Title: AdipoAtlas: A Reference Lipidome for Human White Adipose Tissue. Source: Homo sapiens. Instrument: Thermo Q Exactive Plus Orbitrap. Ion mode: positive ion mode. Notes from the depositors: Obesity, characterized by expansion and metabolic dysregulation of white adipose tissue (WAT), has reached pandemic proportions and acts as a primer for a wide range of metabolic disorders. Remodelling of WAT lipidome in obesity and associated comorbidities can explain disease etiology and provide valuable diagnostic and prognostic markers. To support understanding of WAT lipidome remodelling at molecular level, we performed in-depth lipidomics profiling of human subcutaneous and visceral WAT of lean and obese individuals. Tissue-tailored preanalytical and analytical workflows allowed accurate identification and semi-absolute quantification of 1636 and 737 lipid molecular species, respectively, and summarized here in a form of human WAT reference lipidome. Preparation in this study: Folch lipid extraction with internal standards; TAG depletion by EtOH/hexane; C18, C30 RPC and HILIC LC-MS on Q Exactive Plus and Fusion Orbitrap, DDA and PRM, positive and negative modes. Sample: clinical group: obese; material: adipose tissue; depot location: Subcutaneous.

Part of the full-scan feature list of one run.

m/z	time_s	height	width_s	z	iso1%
550.556	37	7.7e5	5	-	-
325.201	37	7.5e5	4	-	-
521.457	37	7.5e5	5	-	-
360.181	37	7.4e5	3	-	-
558.510	37	7.2e5	4	-	-
277.128	37	7.2e5	6	-	-
289.253	37	6.7e5	5	-	-
311.295	37	6.5e5	3	-	-
461.363	37	6.5e5	4	-	-
193.086	37	5.0e5	2	-	-
794.724	37	2.9e6	5	1	57
440.410	37	2.9e6	4	1	32
394.316	37	2.8e6	4	-	-
336.311	37	2.7e6	5	-	-
436.296	37	2.3e6	4	1	42
164.040	37	2.2e6	2	-	-
520.509	37	2.1e6	3	-	-
333.300	37	1.7e6	3	-	-
319.284	37	1.5e6	4	-	-
422.348	37	1.5e6	3	-	-
905.827	37	1.4e6	5	1	41
806.562	37	1.4e6	3	-	-
408.368	37	1.3e6	2	-	-
664.661	37	1.3e6	4	-	-
227.201	37	1.3e6	7	-	-
924.802	37	1.2e6	6	-	-
724.966	37	1.1e6	4	2	108
518.494	37	1.1e6	3	-	-
281.138	37	1.0e6	4	-	-
634.614	37	9.5e5	3	-	-
344.243	37	9.4e5	2	-	-
622.614	37	9.3e5	4	-	-
510.489	37	9.2e5	4	-	-
862.786	37	8.2e5	6	-	-
531.408	37	7.4e5	3	-	-
531.275	37	7.1e5	3	-	-
273.221	37	6.7e5	6	-	-
363.253	37	5.8e5	3	-	-
447.384	38	2.2e6	4	-	-
165.051	38	1.9e6	6	-	-
468.441	38	1.4e6	4	-	-
466.426	38	9.7e5	3	-	-
469.445	38	8.3e5	5	-	-
531.351	39	3.3e6	3	1	35
515.356	39	2.3e6	7	1	27
570.444	39	2.2e6	4	-	-
564.397	39	1.9e6	5	-	-
521.336	39	1.8e6	3	-	-
471.330	39	1.5e6	6	-	-
515.320	39	1.4e6	5	-	-
488.328	39	1.3e6	6	-	-
584.423	39	1.3e6	3	-	-
474.268	39	1.2e6	7	-	-
583.415	39	1.2e6	4	-	-
862.610	39	1.2e6	5	-	-
615.372	39	1.1e6	5	-	-
460.254	39	1.1e6	8	-	-
713.422	39	1.1e6	4	-	-
581.399	39	9.5e5	4	-	-
471.293	39	9.2e5	5	-	-
543.351	39	8.5e5	5	-	-
552.433	39	8.5e5	4	-	-
200.060	39	8.4e5	5	-	-
501.376	39	8.1e5	5	-	-
249.185	39	7.2e5	6	-	-
281.197	39	6.6e5	5	-	-
586.439	39	6.2e5	5	-	-
462.147	39	6.3e5	4	-	-
226.123	39	5.6e5	5	-	-
473.345	40	2.0e6	5	-	-
559.382	40	1.6e6	6	-	-
194.085	40	4.8e5	6	-	-
159.077	40	1.3e6	5	-	-
175.108	40	8.1e5	4	-	-
191.180	40	7.1e5	8	-	-
228.069	40	5.6e5	7	-	-
399.272	41	8.1e5	7	-	-
186.149	42	1.3e6	5	-	-
174.149	42	7.1e5	6	-	-
209.190	42	5.8e5	5	-	-
443.298	42	3.5e6	5	-	-
551.356	42	2.9e6	4	-	-
861.607	42	2.8e6	3	-	-
437.194	42	2.8e6	4	-	-
155.118	42	2.7e6	8	-	-
487.361	42	2.3e6	7	-	-
463.303	42	2.3e6	3	-	-
182.129	42	1.6e6	7	-	-
201.160	42	1.3e6	6	-	-
453.167	42	1.2e6	6	-	-
159.113	42	1.0e6	6	-	-
157.097	42	8.6e5	6	-	-
174.100	42	6.7e5	5	-	-
315.157	42	6.5e5	4	-	-
184.145	43	9.8e5	6	-	-
157.134	43	7.6e5	6	-	-
235.187	43	3.3e6	8	-	-
308.280	43	2.7e6	5	-	-
257.163	43	2.3e6	9	-	-
414.321	43	2.0e6	5	-	-
291.253	43	2.0e6	6	-	-
179.091	43	1.9e6	6	-	-
352.306	43	1.7e6	5	-	-
235.172	43	1.7e6	6	-	-
170.129	43	1.7e6	6	-	-
238.099	43	1.6e6	4	-	-
237.185	43	1.5e6	12	-	-
408.368	43	1.5e6	5	-	-
377.326	43	1.1e6	5	-	-
358.259	43	1.1e6	8	-	-
322.295	43	9.9e5	5	-	-
172.144	43	9.4e5	5	-	-
322.259	43	9.2e5	13	-	-
376.306	43	8.7e5	9	-	-
559.302	43	8.4e5	2	-	-
395.320	43	8.0e5	4	-	-
480.426	43	7.9e5	9	-	-
227.128	43	7.8e5	6	-	-
377.290	43	7.6e5	8	-	-
264.253	43	7.3e5	9	-	-
235.155	43	7.1e5	3	-	-
450.379	43	7.0e5	4	-	-
211.054	43	7.0e5	4	-	-
235.063	43	6.9e5	4	-	-
510.364	43	6.9e5	4	-	-
466.338	43	6.8e5	5	-	-
351.330	43	6.7e5	5	-	-
196.145	43	6.1e5	5	-	-
160.133	43	5.9e5	4	-	-
293.196	43	5.8e5	5	-	-
237.149	43	5.5e5	8	-	-
240.096	43	4.9e5	2	-	-
219.095	44	1.9e6	8	-	-
233.175	44	1.5e6	6	-	-
235.190	44	1.3e6	8	-	-
354.337	44	1.0e6	7	-	-
225.149	44	9.9e5	9	-	-
256.264	44	9.2e5	9	-	-
169.122	44	7.8e5	19	-	-
221.140	44	6.6e5	5	-	-
206.077	44	5.6e5	4	-	-
193.107	44	5.3e5	4	-	-
167.118	44	4.9e5	6	-	-
164.118	44	1.2e6	4	-	-
153.102	44	7.5e5	8	-	-
158.093	44	5.2e5	7	-	-
366.322	45	1.9e6	5	-	-
252.217	45	1.8e6	6	-	-
240.144	45	1.6e6	7	-	-
363.310	45	1.4e6	6	-	-
165.113	45	1.2e6	6	-	-
395.356	45	1.1e6	5	-	-
225.196	45	1.0e6	12	-	-
279.217	45	9.5e5	6	-	-
235.170	45	8.6e5	5	-	-
153.091	45	7.5e5	19	-	-
494.405	45	7.4e5	6	-	-
285.079	45	7.4e5	7	-	-
152.118	45	6.7e5	5	-	-
335.279	45	6.6e5	5	-	-
194.129	45	6.0e5	5	-	-
273.131	45	5.9e5	3	-	-
349.295	45	5.1e5	6	-	-
458.348	45	3.3e6	5	1	29
235.188	45	2.5e6	4	-	-
452.395	45	1.9e6	4	-	-
466.374	45	1.9e6	12	-	-
443.334	45	1.6e6	7	-	-
300.199	45	1.1e6	5	-	-
244.206	45	1.0e6	4	-	-
352.321	45	9.9e5	8	-	-
244.191	45	9.2e5	6	-	-
196.118	45	8.9e5	6	-	-
256.227	45	8.8e5	9	-	-
385.292	45	7.7e5	7	-	-
466.411	45	7.6e5	3	-	-
399.308	45	6.1e5	5	-	-
158.081	45	5.1e5	8	-	-
726.494	46	1.1e6	4	1	51
568.479	46	1.1e6	5	-	-
441.788	46	1.0e6	6	-	-
538.432	46	9.6e5	3	-	-
362.226	46	7.5e5	3	-	-
175.148	46	6.6e5	7	-	-
217.162	46	4.8e5	3	-	-
389.588	46	4.8e5	4	-	-
568.530	46	3.0e6	4	1	38
216.196	46	3.0e6	4	-	-
510.401	46	2.9e6	4	1	28
396.332	46	2.7e6	4	-	-
324.290	46	2.7e6	7	1	23
612.557	46	2.2e6	7	-	-
550.520	46	2.2e6	4	-	-
295.175	46	2.1e6	4	-	-
429.319	46	2.0e6	7	-	-
330.264	46	1.9e6	4	-	-
193.097	46	1.9e6	6	-	-
211.169	46	1.8e6	6	-	-
306.243	46	1.7e6	5	-	-
215.126	46	1.5e6	5	-	-
209.074	46	1.4e6	5	-	-
251.149	46	1.4e6	8	-	-
244.227	46	1.3e6	4	-	-
264.269	46	1.2e6	4	-	-
294.279	46	1.2e6	4	-	-
562.326	46	1.2e6	4	-	-
328.285	46	1.2e6	7	-	-
582.458	46	1.2e6	3	-	-
488.358	46	1.1e6	4	-	-
342.300	46	1.1e6	6	-	-
445.636	46	1.1e6	4	-	-
193.159	46	1.1e6	8	-	-
289.154	46	1.0e6	6	-	-
296.243	46	9.6e5	6	-	-
526.362	46	9.5e5	3	-	-
245.100	46	9.5e5	4	-	-
227.212	46	9.4e5	10	-	-
577.520	46	9.1e5	5	-	-
200.201	46	9.0e5	8	-	-
510.437	46	8.9e5	5	-	-
245.115	46	8.8e5	8	-	-
250.178	46	8.4e5	6	-	-
256.850	46	8.0e5	9	-	-
310.235	46	7.7e5	4	-	-
198.149	46	7.5e5	9	-	-
184.170	46	7.4e5	3	-	-
225.160	46	7.2e5	7	-	-
268.212	46	7.2e5	5	-	-
509.468	46	6.8e5	4	-	-
170.118	46	6.8e5	14	-	-
223.169	46	6.2e5	11	-	-
200.128	46	6.1e5	9	-	-
272.259	46	6.0e5	6	-	-
207.138	46	6.0e5	17	-	-
201.999	46	5.9e5	4	-	-
340.285	46	5.7e5	13	-	-
169.086	46	5.6e5	18	-	-
371.316	46	5.6e5	3	-	-
188.067	46	5.5e5	3	-	-
358.295	46	5.3e5	6	-	-
447.384	46	5.2e5	4	-	-
620.598	46	5.0e5	6	-	-
152.071	46	5.0e5	6	-	-
440.359	47	3.2e6	4	1	23
193.144	47	3.1e6	6	-	-
547.281	47	3.1e6	6	1	43
496.421	47	2.8e6	3	-	-
610.541	47	2.6e6	7	-	-
554.427	47	2.5e6	3	1	29
227.164	47	2.4e6	11	-	-
288.253	47	2.2e6	3	-	-
268.264	47	2.2e6	6	-	-
270.243	47	2.1e6	4	-	-
317.157	47	2.0e6	4	-	-
202.098	47	2.0e6	7	-	-
384.772	47	2.0e6	6	2	44
180.059	47	1.8e6	6	-	-
273.167	47	1.6e6	4	-	-
226.165	47	1.6e6	6	-	-
355.213	47	1.6e6	6	-	-
221.075	47	1.5e6	6	-	-
641.582	47	1.5e6	6	1	34
638.572	47	1.4e6	3	-	-
183.102	47	1.4e6	13	-	-
532.385	47	1.4e6	6	-	-
195.088	47	1.3e6	5	-	-
155.107	47	1.3e6	9	-	-
606.352	47	1.3e6	6	-	-
309.227	47	1.2e6	5	-	-
223.154	47	1.2e6	6	-	-
280.264	47	1.2e6	6	-	-
193.986	47	1.2e6	11	-	-
351.243	47	1.2e6	7	3	56
636.556	47	1.1e6	7	-	-
211.133	47	1.1e6	13	-	-
610.416	47	1.0e6	2	-	-
524.453	47	1.0e6	4	-	-
283.283	47	9.9e5	6	-	-
560.416	47	9.4e5	5	-	-
254.160	47	8.9e5	5	-	-
246.206	47	8.8e5	8	-	-
210.088	47	8.5e5	5	-	-
234.124	47	8.2e5	6	-	-
334.479	47	8.1e5	4	-	-
171.149	47	8.1e5	13	-	-
437.374	47	7.7e5	5	-	-
151.112	47	7.6e5	8	-	-
344.316	47	7.5e5	2	-	-
200.165	47	7.5e5	7	-	-
251.164	47	7.3e5	12	-	-
237.133	47	7.3e5	8	-	-
199.189	47	7.1e5	8	-	-
178.107	47	7.1e5	6	-	-
226.180	47	6.8e5	6	-	-
258.207	47	6.2e5	7	-	-
276.134	47	6.0e5	6	-	-
242.175	47	5.8e5	10	-	-
171.102	47	5.7e5	9	-	-
214.144	47	5.2e5	8	-	-
175.985	47	2.7e6	9	-	-
191.023	47	2.0e6	6	-	-
230.212	47	6.5e5	4	-	-
197.154	47	5.8e5	3	-	-
153.114	48	2.0e6	7	-	-
182.129	48	8.4e5	4	-	-
249.065	49	2.0e6	10	-	-
181.072	49	1.7e6	7	-	-
626.484	49	9.5e5	4	-	-
639.575	49	5.9e5	7	-	-
196.154	49	5.8e5	9	-	-
205.039	49	5.7e5	2	-	-
154.098	49	8.7e5	10	-	-
179.129	49	5.8e5	5	-	-
158.092	49	5.5e5	5	-	-
180.113	49	5.3e5	5	-	-
150.103	49	4.8e5	5	-	-
243.183	50	2.9e6	9	2	25
380.209	50	2.1e6	4	-	-
189.081	50	8.1e5	6	-	-
337.167	50	7.9e5	8	-	-
437.194	51	3.3e6	2	-	-
598.453	51	3.3e6	4	-	-
206.139	51	3.3e6	8	-	-
584.473	51	3.1e6	2	1	27
742.495	51	3.1e6	3	1	37
531.351	51	3.1e6	5	-	-
384.322	51	2.9e6	4	-	-
626.499	51	2.7e6	4	1	43
698.469	51	2.7e6	3	1	37
518.457	51	2.6e6	3	1	31
270.191	51	2.6e6	6	-	-
650.378	51	2.6e6	2	-	-
576.411	51	2.5e6	3	1	36
507.330	51	2.3e6	4	-	-
556.304	51	2.2e6	3	-	-
342.212	51	2.1e6	3	-	-
666.492	51	2.1e6	5	1	45
604.442	51	2.1e6	3	1	39
654.442	51	1.8e6	4	-	-
612.505	51	1.8e6	6	-	-
796.549	51	1.8e6	2	1	50
231.121	51	1.7e6	6	-	-
339.289	51	1.7e6	3	-	-
372.322	51	1.6e6	3	-	-
247.181	51	1.6e6	6	-	-
400.254	51	1.6e6	6	-	-
598.489	51	1.5e6	3	-	-
346.122	51	1.4e6	6	-	-
656.531	51	1.3e6	6	-	-
370.307	51	1.3e6	5	-	-
504.441	51	1.3e6	3	-	-
744.583	51	1.3e6	2	-	-
360.238	51	1.2e6	11	-	-
189.053	51	1.2e6	3	-	-
554.463	51	1.2e6	5	-	-
212.165	51	1.1e6	6	-	-
640.536	51	1.1e6	3	-	-
670.510	51	1.1e6	3	-	-
253.165	51	1.0e6	7	-	-
700.557	51	1.0e6	5	-	-
235.013	51	1.0e6	3	-	-
574.314	51	1.0e6	2	-	-
770.526	51	9.8e5	3	-	-
824.580	51	9.4e5	4	-	-
342.254	51	9.4e5	6	-	-
396.149	51	9.2e5	5	-	-
284.237	51	8.6e5	4	-	-
382.205	51	7.9e5	8	-	-
514.359	51	7.6e5	3	-	-
337.274	51	7.4e5	6	-	-
822.564	51	7.3e5	4	-	-
255.207	51	6.7e5	8	-	-
268.227	51	6.2e5	8	-	-
371.290	51	6.1e5	5	-	-
182.118	51	6.1e5	9	-	-
296.259	51	5.9e5	11	-	-
813.576	51	5.9e5	2	-	-
270.218	51	5.9e5	6	-	-
190.109	51	8.0e5	5	-	-
225.098	51	5.7e5	4	-	-
213.153	52	6.3e5	8	-	-
197.127	53	1.4e6	8	-	-
648.469	53	1.2e6	4	-	-
330.228	53	7.8e5	4	-	-
603.535	53	4.9e5	5	-	-
686.505	53	2.0e6	5	-	-
628.499	53	1.2e6	5	1	37
295.191	53	1.0e6	4	-	-
281.248	53	8.0e5	9	-	-
195.127	53	6.6e5	5	-	-
195.118	53	6.5e5	6	-	-
621.441	53	5.6e5	4	-	-
424.255	53	4.8e5	7	-	-
157.097	53	4.8e5	5	-	-
815.555	53	4.6e5	5	-	-
297.243	54	1.7e6	5	-	-
183.102	54	1.0e6	7	-	-
714.536	54	6.0e5	6	-	-
233.150	54	5.6e5	4	-	-
195.119	54	5.3e5	4	-	-
